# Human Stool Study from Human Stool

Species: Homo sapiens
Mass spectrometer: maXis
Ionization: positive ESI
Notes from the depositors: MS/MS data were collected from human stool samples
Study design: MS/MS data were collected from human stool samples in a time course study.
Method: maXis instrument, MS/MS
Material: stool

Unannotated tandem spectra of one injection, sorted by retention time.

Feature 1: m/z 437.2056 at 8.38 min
<mz>437.206 435.283 432.257 429.217 396.969 383.220 378.284 377.278 376.264 375.257 359.288 358.254 357.301 357.252 333.247 309.171 303.129 299.267 297.180 293.180 265.167 241.193 211.105 176.154 159.124 141.067 127.049 91.055</mz>
<I>100 74 6 5 5 5 4 10 8 12 5 6 7 10 5 6 13 18 6 5 4 4 5 5 5 11 4 4</I>

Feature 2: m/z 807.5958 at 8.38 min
<mz>434.307 433.303 417.298 416.296 415.293 358.291 357.289</mz>
<I>4 11 6 25 100 3 7</I>

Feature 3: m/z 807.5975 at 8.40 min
<mz>434.307 433.305 417.299 416.297 415.294 413.276 358.289 357.288</mz>
<I>3 11 3 26 100 2 3 9</I>

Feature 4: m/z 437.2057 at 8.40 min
<mz>437.204 435.283 412.212 411.202 405.141 395.244 376.264 375.260 358.259 357.285 357.249 335.195 334.249 333.246 321.176 304.136 303.130 299.268 297.193 295.157 227.097 206.127 189.165 187.152 159.124 141.071 135.120 119.091</mz>
<I>100 85 5 5 5 5 8 8 7 6 8 6 7 18 5 6 11 6 5 9 5 5 5 5 5 6 5 5</I>

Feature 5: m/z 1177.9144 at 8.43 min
<mz>787.566 786.612 786.548 785.613 785.544 767.602 376.303 375.298 359.295 358.291 357.288 340.281 339.277 321.264</mz>
<I>2 5 2 11 4 4 5 18 6 28 100 2 5 3</I>

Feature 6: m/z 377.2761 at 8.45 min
<mz>377.276 358.291 357.286 339.274 321.266 275.208 261.192 247.175 243.216 221.159 215.184 207.142 201.169 187.152 175.153 163.154 161.136 159.120 149.137 147.121 145.106 135.122 133.107 121.106 119.090 109.105 107.088 105.073</mz>
<I>59 25 100 20 18 17 29 24 17 16 36 16 27 15 23 17 33 20 32 32 26 31 23 22 16 21 39 35</I>

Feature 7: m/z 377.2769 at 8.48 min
<mz>377.278 358.290 357.289 339.276 321.265 247.176 229.202 216.183 215.186 203.182 201.169 189.168 187.154 175.153 163.152 161.137 159.118 149.137 147.121 145.105 135.121 133.105 121.106 119.090 109.105 107.089 105.074 95.089</mz>
<I>36 31 100 20 16 23 17 16 25 18 24 17 19 33 21 31 31 33 30 26 63 39 26 20 18 22 29 21</I>

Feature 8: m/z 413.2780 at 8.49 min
<mz>413.276 397.324 357.287 147.121 135.085 133.069 129.057 120.093 119.090 108.094 107.089 105.073 91.057</mz>
<I>11 2 3 2 14 6 2 8 100 3 13 4 2</I>

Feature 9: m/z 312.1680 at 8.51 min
<mz>271.173 229.119 228.081 227.076 217.191 211.103 208.110 199.082 197.064 185.064 173.014 171.087 170.074 169.069 162.074 161.067 159.017 143.088 142.078 141.075 138.098 135.093 131.053 125.985 115.057 113.974 112.079 103.058</mz>
<I>7 10 8 45 7 18 12 34 47 8 9 6 13 100 7 19 9 11 18 89 12 19 23 11 6 7 22 12</I>

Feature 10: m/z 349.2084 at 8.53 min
<mz>349.209 306.165 303.750 282.116 273.230 268.216 267.136 228.120 227.109 227.066 225.044 214.134 213.141 211.108 207.136 178.090 167.067 163.077 162.979 161.136 149.064 146.996 140.000 136.936 134.890 130.060 127.038 123.050</mz>
<I>100 5 5 5 5 5 5 5 5 5 6 5 5 11 5 6 5 5 6 5 9 5 6 4 5 5 5 11</I>

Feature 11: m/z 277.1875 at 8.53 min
<mz>259.207 257.116 247.122 235.175 229.117 225.135 219.016 211.110 207.133 198.116 197.107 183.091 178.105 170.088 169.088 159.971 155.115 152.947 151.081 149.029 146.991 137.064 135.081 119.092 117.070 111.050 109.071 107.090</mz>
<I>10 8 11 8 18 10 8 9 8 8 13 8 8 8 8 8 9 12 8 11 10 100 8 14 8 8 16 10</I>

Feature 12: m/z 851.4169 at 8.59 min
<mz>439.213 438.207 437.274 437.203 436.288 435.282 177.166</mz>
<I>7 27 4 100 4 13 2</I>

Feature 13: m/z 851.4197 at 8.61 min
<mz>439.210 438.208 437.279 437.205 436.286 435.283</mz>
<I>7 30 3 100 4 12</I>

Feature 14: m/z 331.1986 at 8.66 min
<mz>313.198 286.194 285.192 284.297 271.140 267.180 247.126 243.141 243.100 242.133 239.187 229.130 225.130 215.112 213.143 203.112 201.098 200.084 198.104 197.101 191.111 188.121 185.096 173.061 171.835 165.097 163.082 131.087</mz>
<I>26 19 48 21 29 62 25 52 17 19 18 41 54 100 19 19 17 25 17 24 35 17 19 28 17 20 22 17</I>

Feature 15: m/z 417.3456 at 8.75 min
<mz>415.291 399.339 397.318 381.319 357.294 355.221 255.218 227.186 187.153 177.131 175.116 161.133 157.108 149.100 147.122 145.060 136.087 135.120 135.083 133.104 133.070 131.088 121.107 120.091 119.089 115.058 107.091 104.066</mz>
<I>8 5 3 5 4 3 4 4 4 4 5 5 3 4 3 3 3 4 19 5 9 3 3 17 100 3 8 5</I>

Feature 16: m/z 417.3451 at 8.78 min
<mz>415.288 399.335 397.321 381.320 357.285 355.298 314.062 288.164 175.113 157.106 137.089 136.086 135.120 135.085 134.071 133.105 133.068 123.122 121.104 120.092 119.089 118.957 107.090 105.071 104.066 103.056 91.058 45.067</mz>
<I>5 5 5 4 5 5 3 3 5 4 5 8 4 15 4 6 6 5 4 14 100 3 18 5 5 5 5 4</I>

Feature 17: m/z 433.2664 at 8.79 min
<mz>433.265 431.240 420.214 375.253 373.246 350.165 347.196 333.247 331.231 331.192 323.102 307.907 300.234 295.191 278.989 278.054 275.206 273.229 204.102 197.102 190.208 182.058 157.042 135.084 133.064 119.091 107.089 105.072</mz>
<I>100 25 24 24 22 18 18 34 28 23 20 19 23 24 20 18 24 24 19 20 19 25 18 55 19 44 20 20</I>

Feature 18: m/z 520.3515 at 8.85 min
<mz>520.350 517.359 502.341 439.459 423.358 409.229 351.167 337.281 304.246 274.061 258.115 253.206 249.134 247.132 233.163 186.084 185.080 184.079 166.066 163.157 150.103 149.110 133.028 125.004 122.949 109.105 106.115 104.111</mz>
<I>17 3 9 2 2 2 2 7 2 2 3 2 2 3 3 3 9 100 4 2 2 2 2 9 3 3 2 18</I>

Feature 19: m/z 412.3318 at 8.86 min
<mz>412.331 325.177 321.275 320.269 307.164 306.329 202.137 197.137 195.025 191.137 164.120 160.121 159.124 157.082 147.128 136.005 135.085 133.069 120.090 119.089 117.073 111.084 109.107 107.090 105.068 103.056 98.979 91.056</mz>
<I>23 5 8 18 7 5 5 7 5 7 5 5 9 6 5 5 15 16 7 100 7 9 7 22 9 6 5 6</I>

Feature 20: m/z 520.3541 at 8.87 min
<mz>520.356 517.345 502.350 482.349 410.017 365.177 349.242 337.285 336.188 333.250 295.130 258.120 199.106 193.161 185.079 184.078 183.836 183.104 165.089 159.001 126.059 125.004 123.121 119.088 114.089 109.105 105.116 104.110</mz>
<I>19 5 5 3 4 3 3 4 4 5 3 5 3 4 14 100 3 3 4 4 3 10 5 5 3 5 7 23</I>

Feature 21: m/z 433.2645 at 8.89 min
<mz>433.263 431.251 418.233 397.305 391.184 385.192 375.257 372.239 364.690 333.689 333.250 330.219 327.664 255.220 223.060 221.116 196.122 173.143 166.071 165.058 147.070 137.137 135.127 135.084 131.112 119.089 107.090 99.047</mz>
<I>67 36 26 28 21 17 21 18 21 18 19 21 22 17 22 25 17 17 20 21 37 18 33 73 19 100 26 18</I>

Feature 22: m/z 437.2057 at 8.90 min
<mz>437.202 435.283 364.212 321.158 303.129 299.265 259.178 257.145 243.223 243.126 227.076 203.031 194.997 189.172 187.153 185.143 173.138 171.120 159.123 155.014 152.075 149.135 147.124 139.037 131.091 115.094 107.089 95.079</mz>
<I>100 9 6 8 17 6 6 6 7 5 5 6 5 6 6 5 7 6 7 9 5 5 9 5 6 6 8 5</I>

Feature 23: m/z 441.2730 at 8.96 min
<mz>439.295 438.209 425.184 331.225 319.209 301.164 288.149 268.183 254.070 246.155 240.928 229.207 229.168 229.132 229.050 212.253 187.158 187.117 167.116 165.094 155.016 149.147 147.053 141.980 125.998 119.089 98.987 97.105</mz>
<I>7 10 6 7 7 7 7 7 6 6 8 7 8 7 7 8 6 10 8 20 100 9 7 7 7 10 28 6</I>

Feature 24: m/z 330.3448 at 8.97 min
<mz>330.343 313.327 312.339 290.199 289.171 285.192 267.174 249.164 247.124 243.195 232.039 229.122 225.122 215.113 211.102 175.999 169.103 155.081 154.947 135.119 133.100 131.085 131.055 129.077 128.145 124.985 119.090 110.076</mz>
<I>100 16 38 10 10 15 12 10 16 11 10 15 12 22 17 11 14 10 11 18 10 19 11 11 11 10 11 10</I>

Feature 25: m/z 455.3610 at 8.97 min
<mz>314.285 313.282 285.248 259.170 239.247 229.200 221.160 215.188 209.194 203.182 202.168 201.168 199.149 191.186 189.170 187.152 177.169 175.152 163.153 159.119 149.137 149.102 147.122 145.105 135.122 133.108 121.103 119.088</mz>
<I>44 88 34 29 32 29 28 28 27 55 30 100 26 47 53 63 28 38 53 35 38 25 25 26 33 40 28 35</I>

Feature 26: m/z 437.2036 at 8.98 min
<mz>437.203 435.281 418.065 384.330 367.187 333.243 303.132 299.166 255.159 255.119 251.160 229.087 212.166 201.168 191.187 175.008 165.090 162.093 155.018 149.098 142.090 141.960 121.105 109.108 109.065 107.091 105.079 98.986</mz>
<I>100 25 11 11 14 11 12 14 12 13 11 27 11 12 17 11 12 16 15 11 16 12 12 13 11 25 11 11</I>

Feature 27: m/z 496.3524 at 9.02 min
<mz>479.326 449.234 435.288 376.981 343.079 261.198 247.175 219.143 213.149 207.138 203.150 202.176 199.114 195.008 185.079 184.111 184.078 182.070 173.107 165.096 149.144 140.073 133.952 123.088 121.044 111.117 105.881 98.100</mz>
<I>9 9 12 9 10 9 11 14 9 9 9 13 9 13 16 15 100 9 16 11 8 9 9 8 14 9 9 9</I>

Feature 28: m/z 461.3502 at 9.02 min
<mz>461.349 375.154 374.676 314.049 285.179 255.231 224.028 205.197 199.217 191.147 191.110 189.124 187.153 171.122 169.103 165.130 165.094 149.137 149.101 147.121 142.103 142.072 141.070 121.107 119.093 109.107 107.089 95.086</mz>
<I>100 4 3 3 4 3 4 4 3 6 5 4 3 3 5 4 9 5 12 3 4 7 77 5 4 4 3 4</I>

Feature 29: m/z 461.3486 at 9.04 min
<mz>461.349 459.345 395.332 332.187 293.173 290.292 275.158 258.225 251.043 243.219 229.153 203.118 187.085 178.093 173.132 165.094 152.075 149.103 145.107 143.089 142.070 141.070 119.090 116.021 109.102 105.074 101.017 95.091</mz>
<I>100 2 2 2 3 2 2 2 2 2 2 3 2 2 3 6 2 4 2 2 3 51 3 2 2 4 2 4</I>

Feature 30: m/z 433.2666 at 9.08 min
<mz>433.267 431.245 397.322 375.262 374.245 373.241 355.225 349.203 331.230 331.189 329.221 275.160 267.170 267.113 239.139 223.056 210.049 203.187 195.065 189.099 170.097 165.096 137.096 135.118 135.086 121.110 119.090 102.069</mz>
<I>100 8 7 9 8 17 11 8 12 12 8 9 8 6 10 11 6 8 7 9 8 15 9 9 10 6 10 6</I>
